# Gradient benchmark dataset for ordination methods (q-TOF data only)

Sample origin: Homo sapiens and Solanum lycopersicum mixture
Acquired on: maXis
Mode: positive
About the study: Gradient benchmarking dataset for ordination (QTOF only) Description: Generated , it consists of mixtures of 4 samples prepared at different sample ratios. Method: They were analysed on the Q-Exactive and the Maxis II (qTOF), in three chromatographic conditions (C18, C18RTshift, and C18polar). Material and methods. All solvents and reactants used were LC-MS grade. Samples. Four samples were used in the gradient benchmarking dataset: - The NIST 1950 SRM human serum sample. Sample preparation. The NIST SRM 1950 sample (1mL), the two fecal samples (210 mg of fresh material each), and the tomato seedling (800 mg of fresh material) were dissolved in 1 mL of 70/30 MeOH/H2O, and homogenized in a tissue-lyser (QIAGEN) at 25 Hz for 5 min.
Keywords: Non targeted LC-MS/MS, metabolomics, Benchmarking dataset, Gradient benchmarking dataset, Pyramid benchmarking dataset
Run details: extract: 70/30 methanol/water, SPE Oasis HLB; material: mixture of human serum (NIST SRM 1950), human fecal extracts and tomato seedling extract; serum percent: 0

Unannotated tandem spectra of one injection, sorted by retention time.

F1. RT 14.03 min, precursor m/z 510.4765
m/z,интенсивность
196.206,13
208.206,94
209.208,17
224.243,5
226.218,9
227.220,4
236.195,4
236.238,100
237.238,12
253.281,4
254.246,13
256.263,13
264.268,43
265.267,9
282.277,8
283.262,4
341.193,3
341.291,4

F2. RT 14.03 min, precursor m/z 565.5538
m/z,интенсивность
197.075,5
209.044,4
229.156,4
281.292,14
282.278,91
283.288,8
284.297,8
299.304,25
300.304,6
309.295,6
309.325,18
310.310,100
311.310,15
327.341,10
328.342,4

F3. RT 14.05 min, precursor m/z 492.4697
m/z,интенсивность
196.205,10
208.204,100
209.079,5
209.211,14
225.233,5
226.216,24
236.238,20
254.246,5
264.268,11
265.279,6
267.117,5
310.804,5
381.801,5

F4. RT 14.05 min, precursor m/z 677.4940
m/z,интенсивность
348.249,21
435.282,100
436.281,32
437.180,18
439.208,21
493.247,40
494.249,15
495.264,21
511.267,20
549.308,48
550.312,19
551.340,19
567.318,18
590.471,85
591.481,26
605.371,59
659.496,35
661.439,33

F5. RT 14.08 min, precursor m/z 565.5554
m/z,интенсивность
281.295,16
282.228,3
282.279,100
283.282,21
299.305,21
300.304,4
309.327,13
310.311,93
311.312,16
327.338,19
328.343,3

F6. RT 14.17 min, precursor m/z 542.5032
m/z,интенсивность
235.002,10
236.981,7
240.273,12
250.995,9
252.268,100
253.275,15
254.243,8
256.259,16
264.975,7
270.279,77
271.281,20
272.258,21
283.259,7
311.291,15
506.488,11
524.501,75
525.507,30
540.538,20

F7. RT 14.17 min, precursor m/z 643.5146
m/z,интенсивность
211.096,42
237.114,35
323.252,100
343.255,50

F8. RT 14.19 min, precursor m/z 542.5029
m/z,интенсивность
97.099,7
109.098,8
240.268,27
241.273,7
252.268,94
253.272,15
254.250,8
256.259,7
270.278,100
271.281,19
272.257,23
273.263,9
284.266,5
311.296,7
476.484,6
506.490,12
524.500,67
525.506,20

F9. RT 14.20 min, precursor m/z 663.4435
m/z,интенсивность
133.103,3
204.187,3
307.071,3
307.117,3
327.072,3
383.136,15
439.199,43
440.201,11
495.266,100
496.266,29
497.274,4
551.326,50
552.328,23
553.349,4
607.391,22
608.394,11
661.421,3
663.442,9

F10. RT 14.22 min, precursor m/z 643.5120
m/z,интенсивность
89.054,11
161.098,10
163.152,10
167.047,10
235.136,11
253.109,9
321.242,30
323.207,14
323.259,26
591.372,14
641.509,100

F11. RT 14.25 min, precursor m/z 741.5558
m/z,интенсивность
350.947,5
364.181,5
496.283,5
511.267,5
567.336,8
568.296,5
624.400,5
639.518,11
647.436,5
680.495,5
685.451,5
739.551,16
741.566,100

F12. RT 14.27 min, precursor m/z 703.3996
m/z,интенсивность
123.040,6
147.116,7
173.135,7
277.054,11
301.248,9
391.271,6
483.225,27
622.073,6
645.362,17
646.358,7
647.345,7
671.383,100
672.385,48
673.394,13
685.388,9
700.421,11
701.433,51
703.404,39

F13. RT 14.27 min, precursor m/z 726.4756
m/z,интенсивность
479.234,7
495.261,14
496.271,7
535.295,16
536.310,8
551.326,17
552.347,13
591.361,34
592.357,9
605.371,11
608.391,15
609.406,7
647.419,100
648.423,41
649.418,22
685.434,58
686.441,32
687.442,13

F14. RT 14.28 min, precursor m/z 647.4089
m/z,интенсивность
291.082,2
367.108,3
403.207,3
423.170,17
424.175,5
479.235,31
480.238,10
535.297,100
536.245,3
536.299,31
537.305,8
591.359,83
592.364,34
593.371,7

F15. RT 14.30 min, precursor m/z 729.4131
m/z,интенсивность
149.132,9
195.133,9
267.119,8
311.143,14
535.290,32
536.294,22
591.361,47
592.365,30
593.370,10
647.426,100
648.344,8
648.430,48
649.431,30
683.421,25
684.420,12
685.426,59
686.437,50
687.450,21

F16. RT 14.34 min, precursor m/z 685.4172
m/z,интенсивность
112.988,60
169.022,62
240.238,79
317.244,53
573.482,54
574.503,81
575.516,100
669.491,88
670.505,49
683.317,55
683.469,60
683.520,62
683.556,71

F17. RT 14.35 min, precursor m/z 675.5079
m/z,интенсивность
113.059,5
125.019,5
247.208,3
277.250,3
295.267,6
321.239,23
323.263,6
377.266,100
378.270,8
401.262,5
574.496,3
590.477,2
617.522,2
671.528,3
672.413,3
672.524,10
673.398,2
673.530,9

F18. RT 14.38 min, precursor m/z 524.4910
m/z,интенсивность
183.062,2
252.267,15
263.119,2
264.267,100
265.271,20
282.279,17
283.278,4

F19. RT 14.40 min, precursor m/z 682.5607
m/z,интенсивность
93.069,15
95.045,21
113.059,57
137.055,16
137.132,17
167.103,15
221.191,20
225.182,19
303.269,100
304.268,56
321.274,58
495.269,27
511.254,15
551.324,21
573.484,31
605.369,23
607.383,40
679.509,26

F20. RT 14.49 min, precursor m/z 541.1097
m/z,интенсивность
211.048,16
249.110,15
256.264,100
257.266,43
274.269,16
282.273,21
283.264,28
284.306,19
293.153,15
299.060,23
301.059,16
303.052,20
311.292,90

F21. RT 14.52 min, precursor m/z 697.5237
m/z,интенсивность
95.088,49
123.038,48
137.059,55
154.129,39
271.149,38
335.259,80
339.263,40
363.166,47
593.328,42
639.388,40
695.513,100

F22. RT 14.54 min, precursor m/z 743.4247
m/z,интенсивность
123.041,45
135.116,40
165.050,40
237.117,36
363.167,65
535.339,38
591.355,42
702.406,100
741.450,66
741.503,42

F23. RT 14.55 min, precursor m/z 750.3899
m/z,интенсивность
211.092,4
403.276,5
653.323,4
693.331,4
702.404,4
709.380,100
710.385,47
711.240,5
711.375,37
712.371,13
712.408,9
747.455,4

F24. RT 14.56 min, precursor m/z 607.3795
m/z,интенсивность
97.063,6
123.080,7
265.106,7
327.077,24
335.180,6
383.142,42
384.149,13
439.205,58
440.213,17
441.207,6
495.265,100
496.270,36
497.295,6
551.330,23
552.328,9
553.326,6
605.415,8
605.479,7

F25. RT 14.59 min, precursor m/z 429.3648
m/z,интенсивность
131.089,3
135.079,4
137.096,7
139.071,4
149.097,7
163.111,9
164.082,9
165.091,100
166.094,5
175.109,5
177.090,8
178.095,5
187.112,5
191.105,14
204.116,3
205.125,17
219.133,8
427.304,6

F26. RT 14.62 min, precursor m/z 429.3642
m/z,интенсивность
135.079,3
136.087,4
137.095,8
149.094,13
163.111,13
164.083,17
165.090,100
166.094,9
175.113,3
177.090,16
177.126,4
187.113,3
191.106,11
201.127,3
205.123,17
206.125,3
219.136,8
429.370,5

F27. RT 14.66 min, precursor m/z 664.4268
m/z,интенсивность
138.050,5
189.158,5
201.157,8
203.177,8
213.166,5
256.214,5
383.145,11
405.349,12
439.205,37
440.215,5
495.267,100
496.265,27
527.386,5
551.325,43
552.312,9
553.328,7
607.389,22
608.398,6

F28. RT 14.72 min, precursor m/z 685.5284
m/z,интенсивность
93.069,5
139.109,9
163.147,7
179.063,5
231.071,6
239.122,6
321.241,6
323.267,12
325.137,5
385.266,7
386.271,8
402.263,8
403.307,7
573.490,8
625.512,11
682.536,18
683.524,9
685.538,100

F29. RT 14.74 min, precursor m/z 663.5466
m/z,интенсивность
95.049,6
95.079,7
109.102,14
121.099,13
147.114,8
149.131,8
161.130,6
303.261,14
383.146,9
439.210,39
440.204,17
495.267,100
496.269,33
551.326,42
552.330,15
553.344,8
607.391,17
608.398,11

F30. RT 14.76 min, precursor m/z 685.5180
m/z,интенсивность
95.042,8
109.101,11
121.096,13
131.085,9
191.065,9
321.240,71
322.238,10
323.255,27
385.274,29
386.264,9
401.266,22
402.260,15
423.198,7
575.485,7
623.495,11
625.508,9
682.503,17
683.523,100
